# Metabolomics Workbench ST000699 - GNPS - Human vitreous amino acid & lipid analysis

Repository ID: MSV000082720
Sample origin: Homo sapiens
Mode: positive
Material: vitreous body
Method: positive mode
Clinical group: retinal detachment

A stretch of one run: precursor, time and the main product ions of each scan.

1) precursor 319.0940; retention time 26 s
319.095: 100
138.938: 62
136.939: 31
220.941: 25
236.917: 16
218.942: 12
274.910: 7
94.931: 5
160.902: 3
237.071: 2
176.878: 2
234.918: 2
236.940: 1
259.120: 1
301.206: 1
220.250: 1
258.978: 1
138.960: 1

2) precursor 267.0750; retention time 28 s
267.076: 100
196.098: 16
135.094: 6
249.163: 5
121.068: 4
195.091: 3
93.066: 2
133.100: 2
249.111: 1
249.147: 1
109.064: 1
239.140: 1
206.984: 1
136.083: 1
109.102: 1
92.049: 1
69.034: 1
151.115: 1

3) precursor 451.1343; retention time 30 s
331.133: 100
395.103: 64
377.092: 45
387.192: 38
175.015: 32
433.158: 30
231.081: 18
313.120: 11
165.033: 10
433.270: 7
147.027: 6
227.044: 5
434.200: 3
434.221: 3
339.035: 3
83.050: 3

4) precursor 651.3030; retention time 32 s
425.137: 100
409.163: 31
219.175: 22
220.179: 16
453.165: 7
416.205: 4
405.218: 4
416.234: 4
415.212: 4
591.154: 3
265.227: 3
265.122: 2
388.179: 2
547.126: 2
426.136: 2
529.138: 2
432.233: 1
119.085: 1

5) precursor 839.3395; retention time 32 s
453.167: 100
425.136: 45
839.336: 17

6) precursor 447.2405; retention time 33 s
416.216: 100
430.191: 94
59.063: 86
327.085: 48
119.085: 43
416.234: 31
412.351: 31
60.065: 28
120.090: 27
133.065: 20
282.137: 19
281.142: 19
150.061: 18
105.070: 12
119.096: 8
437.185: 8
430.122: 8
167.086: 5

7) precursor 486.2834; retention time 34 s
486.287: 100
100.113: 21
426.139: 20
387.178: 15
469.345: 9
469.321: 8
133.088: 4
371.222: 4
89.069: 2
89.057: 1

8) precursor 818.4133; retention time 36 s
415.211: 100
432.237: 49
387.179: 24
818.409: 20
404.205: 14
119.086: 10
281.138: 6
135.080: 2
267.123: 2
397.198: 1
295.116: 1
105.070: 1

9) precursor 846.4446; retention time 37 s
415.210: 100
432.237: 41
846.438: 15
119.086: 13
281.138: 11
135.080: 5
397.200: 3
295.117: 3
413.883: 2

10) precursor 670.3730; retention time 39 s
256.170: 100
167.086: 80
670.373: 23
415.212: 17
432.236: 12
438.195: 5
152.062: 3
165.067: 3
119.085: 3
281.138: 2
135.079: 2
256.261: 2
437.188: 1
566.191: 1

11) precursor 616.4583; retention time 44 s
616.462: 100
599.440: 29
230.246: 12
175.132: 5
117.091: 5
233.174: 4
453.158: 3
415.255: 3
415.213: 3
59.052: 2
510.118: 2
407.299: 2
291.209: 2
133.087: 1
202.177: 1
349.270: 1
438.206: 1
349.245: 1

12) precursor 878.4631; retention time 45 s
415.212: 100
447.206: 46
432.235: 26
464.234: 18
119.086: 11
149.096: 5
281.136: 5
510.238: 4
437.193: 3
451.164: 2
135.077: 2
438.197: 2
493.214: 2
464.302: 2
297.135: 1
464.197: 1

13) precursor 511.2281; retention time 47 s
452.169: 100
494.215: 99
396.107: 22
332.134: 20
434.158: 18
451.167: 18
388.199: 17
331.132: 12
395.103: 9
378.099: 8
377.091: 5
370.188: 4
493.210: 4
433.154: 3
175.017: 3
387.194: 3
322.032: 2
133.065: 2

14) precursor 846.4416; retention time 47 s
415.213: 100
432.239: 30
846.443: 11
119.086: 9
281.140: 7
135.081: 3
397.203: 1
295.120: 1

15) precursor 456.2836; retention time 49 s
88.112: 100
456.287: 85
439.328: 23
59.064: 6
133.086: 3
245.207: 2
241.151: 2
327.198: 2
201.187: 2
89.059: 2
88.079: 2
60.065: 2
120.085: 1

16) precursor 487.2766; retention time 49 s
487.281: 100
59.064: 20
73.077: 3
318.195: 2
119.084: 1

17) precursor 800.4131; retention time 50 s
415.211: 100
369.184: 56
386.208: 33
432.237: 31
800.410: 16
313.121: 14
119.087: 11
281.135: 7
135.080: 3
397.208: 2
295.118: 2
783.370: 1
257.057: 1

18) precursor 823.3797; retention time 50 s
437.194: 100
409.175: 30
823.378: 26
455.170: 7
453.165: 5
438.198: 5
454.173: 4
408.187: 2
455.252: 2
439.235: 2
439.193: 2
437.505: 1

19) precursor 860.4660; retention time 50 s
429.226: 100
446.255: 87
415.212: 23
860.469: 20
119.087: 10
432.243: 7
437.186: 5
445.266: 4
133.100: 3
445.241: 3
281.134: 2
149.099: 2
281.147: 2
447.207: 2
397.193: 2

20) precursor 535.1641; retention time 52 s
535.161: 100
453.164: 96
475.146: 37
437.196: 23
414.951: 20
256.966: 16
401.092: 11
414.971: 7
518.184: 5
467.154: 4
299.052: 4
518.272: 4
274.972: 3
430.998: 3
229.003: 3
138.966: 3
139.121: 2

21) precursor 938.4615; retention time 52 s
451.165: 100
524.255: 50
507.224: 12
395.103: 5
415.215: 4
416.216: 4
450.141: 3
524.309: 2
523.252: 2
493.216: 2
449.153: 2
523.273: 2
432.245: 2
387.187: 1
433.235: 1
119.084: 1
417.224: 1
451.240: 1

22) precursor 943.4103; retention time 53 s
529.210: 100
473.146: 70
943.413: 52
437.197: 12
439.198: 2
409.192: 2
438.199: 1

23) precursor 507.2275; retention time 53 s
451.163: 100
387.199: 21
395.100: 20
331.136: 12
377.098: 10
425.152: 6
102.129: 5
507.225: 5
321.029: 4
331.118: 3
433.150: 3
175.011: 3
275.074: 2
165.030: 2
377.113: 1
373.214: 1

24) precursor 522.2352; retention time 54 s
449.151: 100
393.087: 44
522.243: 14
337.027: 12
505.212: 7
260.992: 5
466.176: 2
467.163: 1

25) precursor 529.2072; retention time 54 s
473.148: 100
529.208: 29
409.176: 21
417.090: 1

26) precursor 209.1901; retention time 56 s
209.193: 100
125.094: 26
153.133: 18
193.120: 16
95.089: 11
93.071: 6
83.055: 5

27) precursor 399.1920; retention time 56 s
343.131: 100
399.195: 63
338.970: 27
287.068: 22
256.965: 12
119.083: 10
227.051: 10
83.049: 7
356.975: 6
175.018: 5
235.147: 5
175.059: 4
342.047: 4
135.079: 4
199.067: 3
283.105: 3
380.954: 3
358.231: 2

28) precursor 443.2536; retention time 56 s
443.256: 100
59.063: 48
339.004: 10
119.087: 7
254.955: 5
322.999: 5
147.112: 3
356.999: 3
163.111: 2
357.012: 2
296.960: 2
281.154: 1

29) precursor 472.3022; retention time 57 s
472.307: 100
88.114: 81
455.252: 20
303.142: 13
133.063: 9
287.890: 7
74.099: 7
455.344: 7
437.227: 7
59.062: 5
454.161: 5
367.990: 4
153.094: 4
413.260: 4
257.961: 3
227.083: 3
88.077: 3
437.206: 2

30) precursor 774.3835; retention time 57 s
415.211: 100
432.239: 45
163.075: 18
343.155: 18
281.137: 12
119.086: 11
360.173: 7
397.211: 5
714.108: 4
360.195: 4
135.079: 4
360.212: 2
712.092: 2
295.131: 1

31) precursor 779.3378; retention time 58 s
437.194: 100
365.135: 83
779.342: 35
381.116: 3
481.239: 2
717.076: 1

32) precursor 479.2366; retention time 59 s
479.240: 100
419.184: 25
462.222: 6
434.181: 2
421.180: 1
372.891: 1
420.211: 1
354.188: 1
358.960: 1
461.211: 1
88.112: 1
340.406: 1

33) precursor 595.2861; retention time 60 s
535.160: 100
578.279: 87
539.258: 57
88.111: 51
414.960: 48
256.960: 40
539.212: 36
59.064: 36
432.954: 25
535.212: 22
89.118: 19
350.835: 14
553.163: 13
467.154: 12
535.136: 9
524.895: 9
513.428: 9
451.161: 8

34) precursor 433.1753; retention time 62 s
416.216: 100
119.086: 45
392.170: 38
120.089: 24
282.144: 22
433.173: 19
135.081: 16
136.083: 12
391.170: 8
321.038: 8
133.064: 7
129.057: 5
415.217: 4
410.187: 3
336.103: 3
107.090: 3
282.164: 3
281.125: 3

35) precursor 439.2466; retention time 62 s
119.086: 100
133.064: 50
261.110: 35
239.158: 27
274.975: 21
439.243: 14
245.118: 13
88.115: 12
151.072: 12
258.950: 11
256.964: 11
318.955: 9
178.129: 9
263.124: 8
111.044: 7
97.065: 7
270.915: 5
214.959: 4

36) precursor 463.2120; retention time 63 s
463.209: 100
422.177: 15
59.063: 14
380.948: 5
446.249: 3
422.190: 3
403.204: 2
59.070: 2

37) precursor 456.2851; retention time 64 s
456.282: 100
88.114: 19
156.136: 17
59.063: 6
337.214: 5
119.087: 5
396.243: 4
98.097: 3
421.338: 3
337.201: 2
256.961: 2
439.239: 2
439.286: 2
88.085: 1
89.019: 1

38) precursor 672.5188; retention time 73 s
274.273: 100
655.318: 77
599.263: 29
543.174: 12

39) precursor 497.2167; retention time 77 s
497.221: 100
480.196: 57
337.108: 48
273.029: 17
256.959: 16
281.045: 15
274.036: 11
162.947: 10
147.024: 10
377.005: 6
274.978: 5
332.928: 5
117.010: 4
100.110: 3
356.981: 3
338.970: 3
441.216: 3
414.970: 3

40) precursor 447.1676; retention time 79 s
447.166: 100
391.108: 98
161.036: 44
335.042: 35
280.897: 9
280.961: 7
320.919: 6
298.972: 6
179.052: 5
241.064: 5
324.909: 4
129.013: 4
149.032: 4
59.060: 3
430.223: 3
147.021: 3
340.838: 3
191.084: 3

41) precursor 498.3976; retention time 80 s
498.400: 100
327.201: 43
481.368: 21
133.086: 13
89.062: 7
481.201: 6
177.110: 5
102.129: 3
275.042: 2
283.177: 2
496.825: 2
399.252: 2
372.964: 2
463.375: 1
390.976: 1
438.200: 1
221.136: 1
88.117: 1

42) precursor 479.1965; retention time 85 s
479.196: 100
273.030: 38
127.016: 11
209.059: 8
243.028: 6
117.010: 5
419.187: 5
438.179: 5
353.192: 5
83.053: 4
323.176: 4
147.023: 3
195.043: 2
211.057: 2
297.125: 1
270.900: 1
57.072: 1
419.208: 1

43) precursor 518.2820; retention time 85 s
88.113: 100
518.279: 80
328.255: 78
469.255: 48
329.253: 46
357.291: 36
356.289: 33
157.096: 24
327.253: 23
256.981: 23
469.275: 21
355.269: 18
175.111: 17
119.089: 14
456.152: 14
355.287: 12
335.656: 12
281.132: 5

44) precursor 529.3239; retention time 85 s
529.319: 100
469.154: 52
59.064: 39
406.960: 22
409.169: 14
487.192: 14
427.160: 13
409.190: 9
427.198: 6
494.266: 3
469.204: 3
427.184: 3
119.083: 2

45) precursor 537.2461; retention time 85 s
537.250: 100
59.062: 16
416.964: 11
372.943: 10
214.950: 8
496.103: 6
493.148: 6
59.070: 4
335.055: 4
166.955: 4
284.876: 4
479.188: 3
475.128: 3
435.116: 2
449.143: 1
372.958: 1

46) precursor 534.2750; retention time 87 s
517.207: 100
88.114: 97
534.280: 85
473.187: 44
493.102: 44
517.250: 31
477.063: 22
417.125: 18
490.114: 15
417.152: 5
361.120: 4

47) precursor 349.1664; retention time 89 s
349.167: 100
267.161: 39
285.177: 33
331.208: 9
291.160: 8
303.192: 6
289.148: 4
303.174: 2

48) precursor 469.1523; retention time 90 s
469.153: 100
349.167: 10
367.181: 8
119.087: 4

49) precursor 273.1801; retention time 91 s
273.179: 100
256.226: 58
256.275: 8
119.087: 5
143.074: 2

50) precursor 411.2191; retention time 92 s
411.221: 100
59.063: 60
149.100: 34
133.101: 23
239.145: 15
133.084: 15
394.330: 13
284.125: 11
277.143: 11
89.057: 9
135.085: 4

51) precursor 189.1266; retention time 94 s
133.063: 100
189.127: 76
105.073: 38
153.059: 16
103.054: 15
77.042: 12
59.065: 11
55.058: 7
82.053: 7
141.065: 7
111.062: 6
79.057: 4
115.056: 3
123.055: 2
91.053: 2
77.052: 2
67.054: 2

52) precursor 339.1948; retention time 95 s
189.127: 100
133.065: 44
158.996: 16
256.964: 10
219.016: 9
98.978: 8
279.035: 4
237.025: 3
274.970: 3
105.071: 2
133.099: 1
189.150: 1
279.047: 1

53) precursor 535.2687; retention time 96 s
535.271: 100
59.063: 21
414.944: 4
256.959: 4
432.961: 3
414.969: 3
434.161: 2
316.902: 1
477.226: 1
473.159: 1
435.176: 1
274.972: 1

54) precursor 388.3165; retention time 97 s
388.319: 100
59.063: 85
129.055: 16
371.221: 14
371.281: 14
371.333: 14
183.053: 7
147.068: 4
88.121: 3
267.175: 3
89.061: 2
95.088: 2

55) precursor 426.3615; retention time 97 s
426.359: 100
88.113: 21
326.709: 12
318.196: 12
89.062: 6
85.030: 4
409.266: 4
373.336: 4
326.728: 3
133.096: 1
57.036: 1
391.322: 1
367.204: 1
85.042: 1
102.130: 1

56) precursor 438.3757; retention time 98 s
438.374: 100
239.151: 87
421.361: 27
421.341: 26
133.087: 26
403.253: 11
257.969: 10
89.066: 5
239.064: 4
88.106: 4
88.113: 3
177.108: 2
111.114: 1
71.093: 1

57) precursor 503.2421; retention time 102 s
503.243: 100
119.084: 26
59.065: 8
262.976: 5
105.067: 5
105.080: 5
338.965: 5
105.075: 3

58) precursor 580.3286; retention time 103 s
531.276: 100
539.137: 52
497.091: 41
149.096: 38
119.086: 24
397.208: 10
580.335: 9
133.064: 9
263.128: 8
411.179: 7
563.295: 5
550.153: 4
235.146: 4
515.097: 3
563.242: 2
563.321: 2
550.186: 2
521.385: 2

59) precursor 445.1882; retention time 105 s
445.191: 100
389.127: 25
315.010: 15
279.119: 5
205.047: 5
340.034: 3

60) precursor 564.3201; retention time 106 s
564.320: 100
88.113: 59
413.193: 10
547.273: 9
477.229: 8
435.182: 4
229.004: 4
279.123: 4
279.139: 3
477.208: 3
133.065: 3
119.086: 3
129.051: 2
427.201: 2
547.236: 2
547.252: 2
263.123: 2
183.046: 2

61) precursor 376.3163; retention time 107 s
376.321: 100
256.964: 65
341.281: 18
201.148: 17
274.965: 13
274.981: 11
341.233: 7
341.248: 7
275.969: 7
256.988: 6
183.021: 5
341.194: 5
316.004: 5
88.110: 4
130.085: 3
359.220: 2
359.274: 2
215.089: 2

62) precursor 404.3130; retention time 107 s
296.188: 100
133.088: 48
304.698: 29
89.061: 20
369.254: 20
363.189: 17
369.297: 13
344.203: 13
327.221: 12
89.073: 6
221.134: 3
155.097: 3
71.083: 2

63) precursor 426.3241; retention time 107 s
409.343: 100
240.152: 84
241.150: 76
327.288: 62
318.197: 53
239.150: 51
133.087: 51
391.255: 45
89.062: 27
326.713: 26
177.117: 24
179.118: 23
135.091: 20
134.085: 20
139.014: 18
417.804: 12
409.288: 12
157.026: 10

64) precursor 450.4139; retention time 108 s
88.112: 100
450.418: 87
433.155: 58
433.203: 39
377.093: 9
59.063: 7
147.079: 3

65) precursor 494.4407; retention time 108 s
435.169: 100
477.217: 90
229.003: 41
183.041: 25
379.108: 18
165.033: 10
477.295: 8
435.283: 7
417.158: 7
117.010: 7
328.256: 6
88.113: 5
147.026: 5
361.097: 4
477.323: 3
83.049: 2
129.007: 2
271.050: 1

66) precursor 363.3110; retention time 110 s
195.123: 100
363.307: 90
328.261: 66
89.062: 25
259.032: 22
242.985: 20
303.011: 19
202.153: 18
133.088: 15
242.946: 13
201.145: 12
281.176: 11
299.183: 8
204.943: 7
281.193: 7
277.036: 7
328.285: 7
307.119: 6

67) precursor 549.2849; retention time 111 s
549.282: 100
59.063: 17
437.193: 11
435.165: 2
547.537: 1
228.999: 1
303.118: 1
460.995: 1

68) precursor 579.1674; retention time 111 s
579.166: 100
59.063: 46
549.148: 37
88.114: 27
465.181: 25
473.190: 24
117.011: 14
414.982: 13
89.114: 12
475.220: 11
435.164: 11
259.011: 10
334.883: 9
435.182: 9
518.901: 9
445.209: 8
229.000: 8
492.258: 6

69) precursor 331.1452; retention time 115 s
235.148: 100
220.124: 96
331.147: 36
205.100: 20
281.105: 20
149.026: 19
299.121: 10
150.025: 10
223.145: 7
313.141: 7
314.149: 6
206.088: 5
222.144: 5
91.054: 4
237.157: 3
237.170: 3
119.089: 3
207.117: 3

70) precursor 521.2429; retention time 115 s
465.178: 100
510.356: 95
259.015: 50
473.259: 46
184.072: 25
104.110: 17
195.041: 16
409.116: 10
166.066: 9
213.049: 7
521.239: 7
327.299: 6
296.954: 4
492.347: 3
355.284: 3
327.256: 2
71.092: 2

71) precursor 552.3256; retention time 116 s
88.112: 100
435.179: 27
119.085: 11

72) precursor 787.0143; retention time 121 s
532.337: 100
787.012: 25
473.257: 23
473.275: 8
530.619: 5

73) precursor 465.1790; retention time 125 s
465.180: 100
259.016: 56
213.053: 31
409.117: 15
195.043: 12
147.022: 10
448.247: 10
113.002: 9
117.009: 5
165.031: 5
175.024: 4
322.992: 4
83.052: 1

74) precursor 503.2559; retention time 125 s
447.190: 100
313.120: 88
283.128: 39
420.982: 24
447.163: 18
381.068: 17
338.978: 16
227.050: 13
369.190: 11
257.058: 5
